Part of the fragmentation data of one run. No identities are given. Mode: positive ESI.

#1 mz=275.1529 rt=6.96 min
{84.9603 [0.017] 86.9733 [0.014] 105.0066 [0.017] 124.9933 [0.019] 128.9850 [0.012] 129.0752 [0.026] 146.9945 [0.022] 149.0178 [0.020] 165.0054 [0.014] 167.0762 [0.017] 173.0466 [0.017] 179.0782 [0.012] 183.0312 [0.014] 187.0793 [0.016] 203.1097 [0.015] 205.0874 [0.016] 231.0862 [0.018] 233.1499 [0.013] 239.1331 [0.271] 240.1351 [0.030] 241.1345 [0.014] 257.1429 [0.269] 258.1483 [0.028] 269.1193 [0.016] 273.1389 [0.013] 275.1529 [1.000]}

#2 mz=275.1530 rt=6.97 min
{83.9316 [0.026] 110.9734 [0.022] 112.9929 [0.018] 114.0015 [0.017] 119.0510 [0.020] 119.9563 [0.017] 139.0889 [0.020] 141.0878 [0.019] 147.0399 [0.023] 165.0008 [0.030] 173.0499 [0.017] 177.0732 [0.020] 179.0232 [0.024] 205.0375 [0.017] 213.1192 [0.017] 239.1326 [0.247] 240.1329 [0.032] 241.9967 [0.021] 257.1441 [0.261] 258.1451 [0.055] 275.1537 [1.000]}

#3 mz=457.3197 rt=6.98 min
{239.1327 [0.239] 240.1349 [0.040] 257.1421 [0.243] 275.1536 [1.000] 276.1585 [0.211] 277.1622 [0.035] 277.1847 [0.073] 278.1837 [0.049] 293.1652 [0.464] 294.1645 [0.048] 311.1730 [0.055]}

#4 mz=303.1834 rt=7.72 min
{91.0530 [0.034] 107.0547 [0.031] 119.0878 [0.035] 132.0220 [0.025] 135.1178 [0.025] 141.0172 [0.025] 186.8615 [0.026] 211.1491 [0.026] 215.0950 [0.022] 229.1151 [0.027] 231.0522 [0.037] 245.1274 [0.032] 247.1172 [0.028] 257.0360 [0.028] 267.0899 [0.024] 267.1609 [0.168] 268.1617 [0.024] 285.1711 [0.144] 286.1784 [0.035] 286.2174 [0.025] 303.1828 [1.000]}

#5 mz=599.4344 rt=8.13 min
{319.1938 [0.262] 320.1968 [0.079] 337.2062 [1.000] 338.2043 [0.120] 339.2090 [0.038] 355.2139 [0.130] 356.2166 [0.033]}

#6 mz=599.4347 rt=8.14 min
{125.0003 [0.034] 319.1945 [0.320] 320.1878 [0.040] 337.2059 [1.000] 337.3602 [0.030] 338.2065 [0.190] 355.2113 [0.127] 356.2173 [0.033]}

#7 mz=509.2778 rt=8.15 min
{225.0935 [0.052] 237.1127 [0.052] 246.9528 [0.064] 263.0880 [0.052] 325.2063 [0.062] 365.0961 [0.052] 371.7827 [0.049] 379.2822 [0.051] 396.2463 [0.053] 423.1167 [0.049] 427.3507 [0.082] 453.2102 [0.199] 471.2236 [0.083] 507.3191 [0.081] 509.2753 [1.000]}

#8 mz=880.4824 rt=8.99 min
{152.1520 [0.077] 158.0811 [0.078] 165.0300 [0.056] 204.0329 [0.064] 282.9832 [0.054] 283.9930 [0.053] 305.9796 [1.000] 322.0032 [0.063] 323.0169 [0.056] 393.1514 [0.050] 417.0578 [0.071] 506.1136 [0.056] 506.1503 [0.068] 525.1254 [0.051] 573.5085 [0.049] 603.5444 [0.060] 604.5311 [0.146] 628.4170 [0.049] 670.2487 [0.071] 738.5371 [0.051] 739.2826 [0.054] 779.0434 [0.051] 880.4703 [0.180]}

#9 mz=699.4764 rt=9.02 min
{121.1026 [0.061] 147.1164 [0.048] 184.0737 [1.000] 248.0226 [0.063] 252.8705 [0.052] 262.0113 [0.043] 263.2338 [0.082] 279.2632 [0.056] 299.0573 [0.052] 329.1876 [0.097] 335.2713 [0.046] 337.2790 [0.180] 364.2632 [0.094] 365.1082 [0.051] 389.2589 [0.054] 391.2508 [0.082] 447.2894 [0.130] 448.2894 [0.056] 460.3001 [0.081] 475.0348 [0.044] 505.3262 [0.102] 621.4216 [0.094] 679.4512 [0.052] 699.4760 [0.948]}

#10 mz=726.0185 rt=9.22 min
{117.0880 [0.393] 155.0092 [0.204] 158.1270 [0.261] 159.0401 [0.217] 184.0706 [0.812] 207.1749 [0.166] 217.1826 [0.176] 234.1798 [0.231] 292.3016 [0.209] 304.1292 [0.213] 313.2051 [0.213] 330.2875 [0.182] 337.2706 [0.453] 361.2727 [0.251] 363.3028 [0.176] 365.1055 [0.267] 365.3315 [0.200] 389.2409 [0.225] 389.2688 [0.225] 499.6665 [0.200] 506.3457 [0.304] 542.4927 [0.458] 543.4987 [0.172] 563.3835 [1.000] 585.5311 [0.168] 587.5341 [0.166] 621.4123 [0.227] 666.4744 [0.328]}

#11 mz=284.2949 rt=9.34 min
{117.9623 [0.072] 133.9736 [0.142] 137.8990 [0.060] 154.1559 [0.075] 192.8721 [0.326] 194.8716 [0.110] 202.8690 [0.112] 204.8773 [0.067] 210.8868 [0.112] 211.8850 [0.112] 212.8827 [0.118] 217.0817 [0.074] 217.8770 [0.086] 222.8664 [0.079] 228.8917 [0.256] 233.9032 [0.150] 235.9023 [0.119] 236.2014 [0.069] 236.8857 [0.117] 238.8795 [0.094] 240.8699 [0.093] 246.9070 [0.142] 249.8649 [0.064] 251.9084 [0.121] 256.8898 [0.107] 266.2823 [0.215] 282.2158 [0.083] 284.2967 [1.000]}

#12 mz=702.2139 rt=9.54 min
{149.0427 [0.056] 167.0605 [0.080] 184.0735 [0.257] 223.0634 [0.218] 224.0607 [0.046] 225.0462 [0.108] 266.9941 [0.086] 281.0508 [0.122] 285.0091 [0.247] 286.0108 [0.093] 297.0830 [0.107] 299.0630 [0.391] 300.0605 [0.136] 303.0181 [0.138] 341.0191 [0.069] 355.0701 [1.000] 356.0713 [0.293] 357.0654 [0.147] 359.0275 [0.329] 360.0244 [0.117] 361.0274 [0.071] 371.1068 [0.203] 372.1009 [0.087] 373.0856 [0.098] 429.0868 [0.187] 430.0861 [0.087] 431.0960 [0.046] 445.1227 [0.061]}

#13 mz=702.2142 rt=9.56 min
{167.0505 [0.060] 184.0747 [0.319] 223.0634 [0.438] 224.0646 [0.110] 225.0434 [0.239] 226.0382 [0.064] 239.0948 [0.076] 267.0006 [0.067] 281.0499 [0.149] 285.0109 [0.253] 286.0110 [0.110] 297.0870 [0.087] 299.0624 [0.553] 300.0632 [0.116] 301.0500 [0.062] 303.0211 [0.129] 339.2886 [0.082] 341.0182 [0.107] 355.0699 [1.000] 356.0718 [0.298] 357.0693 [0.131] 359.0266 [0.436] 360.0408 [0.095] 365.1142 [0.068] 371.1007 [0.168] 372.1056 [0.102] 373.0765 [0.082] 429.0932 [0.271]}

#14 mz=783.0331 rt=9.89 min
{87.0446 [0.190] 115.0710 [0.084] 145.0874 [0.057] 146.0931 [0.046] 175.1370 [0.125] 184.0723 [1.000] 185.0803 [0.089] 193.1400 [0.047] 215.1644 [0.062] 261.1756 [0.049] 273.2041 [0.059] 299.1403 [0.062] 319.1056 [0.047] 341.1903 [0.054] 359.2064 [0.056] 399.2330 [0.046] 417.2509 [0.083] 425.3096 [0.079] 475.2864 [0.128] 511.1685 [0.050] 523.3860 [0.044] 533.3356 [0.109] 534.3376 [0.057] 591.3767 [0.161] 650.4062 [0.049] 707.4469 [0.073] 708.4639 [0.045] 765.4935 [0.078]}

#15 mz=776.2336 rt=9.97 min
{167.0549 [0.135] 223.0657 [0.346] 224.0612 [0.140] 225.0433 [0.146] 226.0398 [0.060] 281.0535 [0.106] 282.0516 [0.076] 285.0100 [0.257] 286.0109 [0.101] 297.0819 [0.170] 299.0632 [0.533] 300.0641 [0.127] 301.0595 [0.150] 341.0158 [0.151] 355.0695 [1.000] 356.0690 [0.301] 357.0685 [0.320] 359.0294 [0.468] 360.0274 [0.129] 361.0302 [0.141] 371.1019 [0.400] 372.1058 [0.090] 373.0810 [0.176] 374.0952 [0.068] 429.0925 [0.280] 430.0905 [0.168] 431.0876 [0.119] 503.0977 [0.067]}

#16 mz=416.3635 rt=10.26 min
{124.0873 [0.039] 135.0814 [0.046] 137.0620 [0.052] 149.0964 [0.035] 150.0634 [0.073] 151.0758 [1.000] 152.0797 [0.115] 161.0958 [0.052] 163.1081 [0.060] 164.0876 [0.030] 166.0835 [0.032] 177.0900 [0.139] 191.1064 [0.241] 416.3634 [0.163]}

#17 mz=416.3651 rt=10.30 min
{111.0422 [0.048] 111.1221 [0.070] 149.0550 [0.059] 150.0661 [0.146] 150.1301 [0.067] 151.0752 [1.000] 151.1182 [0.051] 152.0799 [0.178] 162.0995 [0.044] 163.0754 [0.068] 164.0729 [0.103] 165.0912 [0.045] 175.0882 [0.052] 176.1494 [0.045] 177.0905 [0.074] 190.9958 [0.050] 191.1121 [0.175] 213.9397 [0.049] 260.8878 [0.052] 401.2185 [0.048] 416.3624 [0.284]}

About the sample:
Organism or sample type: Homo sapiens
Instrument: maXis
Clinical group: healthy
Material: breast milk
Extract: methanol-water (4:1)
Method: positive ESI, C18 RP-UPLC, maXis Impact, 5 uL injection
